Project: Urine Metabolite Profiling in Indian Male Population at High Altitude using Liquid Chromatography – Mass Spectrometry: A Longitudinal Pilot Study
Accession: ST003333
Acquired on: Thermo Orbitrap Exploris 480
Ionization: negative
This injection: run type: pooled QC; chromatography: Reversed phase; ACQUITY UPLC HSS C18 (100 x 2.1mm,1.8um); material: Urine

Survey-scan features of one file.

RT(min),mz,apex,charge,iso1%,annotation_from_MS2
0.06,160.842,2.3e7,-,-,
0.06,162.839,2.2e7,-,-,
0.31,195.810,2.9e7,-,-,
0.42,197.807,3.5e7,-,-,
0.45,195.810,2.8e7,-,-,
0.63,386.938,2.7e7,1,40,
0.63,288.936,2.4e7,1,11,
0.63,402.915,2.2e7,1,30,
0.63,262.929,2.1e7,1,22,
0.65,272.958,1.1e8,1,24,
0.66,158.978,6.0e7,1,3,
0.68,226.965,4.1e7,-,-,
0.70,112.986,2.7e7,-,-,
0.71,186.929,2.4e7,-,-,
0.71,238.900,1.9e7,-,-,
0.80,215.032,2.4e7,1,6,
0.81,135.030,1.5e8,-,-,
0.81,179.056,1.4e8,1,6,
0.81,195.050,8.2e7,1,7,C6H12O7 [M-H]-
0.81,165.040,5.6e7,1,6,C5H9O6-
0.81,377.084,3.4e7,1,11,
0.81,124.991,2.6e7,-,-,
0.81,155.046,2.0e7,-,-,
0.83,191.019,8.7e8,-,-,C6H7O7-
0.83,173.009,1.8e8,1,6,C6H5O6-
0.83,149.045,1.5e8,1,6,
0.83,119.035,1.0e8,-,-,C4H7O4-
0.83,111.009,7.5e7,-,-,
0.83,151.007,5.1e7,1,7,C4H7O4S-
0.83,144.030,2.1e7,-,-,
0.83,209.066,2.1e7,1,9,
0.86,119.035,2.5e8,1,5,C4H7O4-
0.86,112.051,3.8e7,1,5,C4H6N3O-
0.86,151.007,3.0e7,1,11,C4H7O4S-
0.88,175.024,1.2e8,-,-,C6H7O6-
0.91,166.017,6.2e7,-,-,
0.91,174.040,3.2e7,-,-,
0.91,101.024,2.3e7,1,6,
0.93,145.014,3.4e7,1,6,C5H5O5-
0.93,166.014,1.9e7,-,-,
0.94,191.019,2.4e9,1,0,C6H7O7-
0.94,111.009,4.3e8,1,5,C5H3O3-
0.94,192.022,1.7e8,1,2,
0.94,173.009,9.4e7,-,-,C6H5O6-
0.94,129.019,4.0e7,-,-,C5H5O4-
0.94,310.968,3.7e7,1,6,
0.94,288.986,2.8e7,-,-,
0.94,216.909,2.6e7,-,-,
0.94,196.028,2.0e7,1,8,
0.96,147.029,2.4e7,-,-,
0.97,224.023,5.1e7,1,7,C6H10NO6S-
0.97,341.028,2.8e7,1,9,
0.99,128.035,2.0e8,1,6,C5H6NO3-
0.99,243.061,9.3e7,1,9,Pseudouridine; C9H12N2O6 [M-H]-
0.99,355.034,2.3e7,1,13,
1.01,167.020,5.3e7,-,-,C5H3N4O3-
1.01,133.050,5.2e7,1,6,C5H9O4-
1.02,254.981,6.7e7,1,6,C6H7O9S-
1.04,160.061,3.9e7,1,8,C6H11NO4 [M-H]-
1.04,178.050,3.7e7,-,-,C9H8NO3-
1.06,167.021,4.4e8,1,5,C5H4N4O3 [M-H]-
1.06,335.048,1.6e8,1,11,C10H7N8O6-
1.06,264.988,9.3e7,1,7,
1.06,129.019,2.2e7,-,-,
1.07,189.040,9.7e7,1,8,C7H9O6-
1.07,188.056,2.8e7,1,8,
1.07,488.089,2.1e7,1,17,
1.09,320.061,8.2e7,1,13,C11H14NO10-
1.09,302.051,4.9e7,1,11,C11H12NO9-
1.09,418.028,3.6e7,1,14,
1.09,112.051,1.9e7,-,-,
1.10,173.986,1.0e8,1,5,C5H4NO4S-
1.12,147.030,1.1e8,1,5,Citramalic acid; C5H8O5 [M-H]-
1.12,112.985,7.5e7,1,2,
1.14,111.009,4.1e7,-,-,C5H3O3-
1.17,191.019,3.9e8,1,7,Citric acid; C6H8O7 [M-H]-
1.17,205.035,7.3e7,1,9,2-methylcitrate; C7H10O7 [M-H]-
1.18,129.019,2.4e8,1,7,C5H5O4-
1.18,111.009,1.2e8,1,5,C5H3O3-
1.20,194.927,2.3e7,-,-,
1.22,173.009,4.0e8,1,7,
1.22,129.019,3.1e8,1,5,C5H5O4-
1.27,117.019,4.9e7,1,4,
1.30,268.996,2.0e7,1,9,C7H9O9S-
1.33,232.028,1.9e7,1,9,
1.35,161.045,5.7e7,1,8,Meglutol; C6H10O5 [M-H]-
1.36,302.051,2.1e7,1,11,
1.38,246.043,5.8e7,1,10,C9H12NO5S-
1.38,225.062,5.0e7,1,8,
1.38,103.040,4.0e7,1,4,C4H7O3-
1.38,320.061,2.2e7,1,14,
1.40,249.007,4.3e7,1,8,C8H9O7S-
1.41,205.035,5.2e7,1,9,2-methylcitrate; C7H10O7 [M-H]-
1.41,411.059,2.3e7,1,15,
1.43,222.991,3.6e8,1,7,C6H7O7S-
1.46,381.048,1.1e8,1,14,C13H17O11S-
1.51,260.023,4.6e8,1,10,C9H10NO6S-
1.51,521.052,6.7e7,1,21,C18H21N2O12S2-
1.51,128.035,2.0e7,-,-,
1.54,190.965,8.2e7,1,5,C5H3O6S-
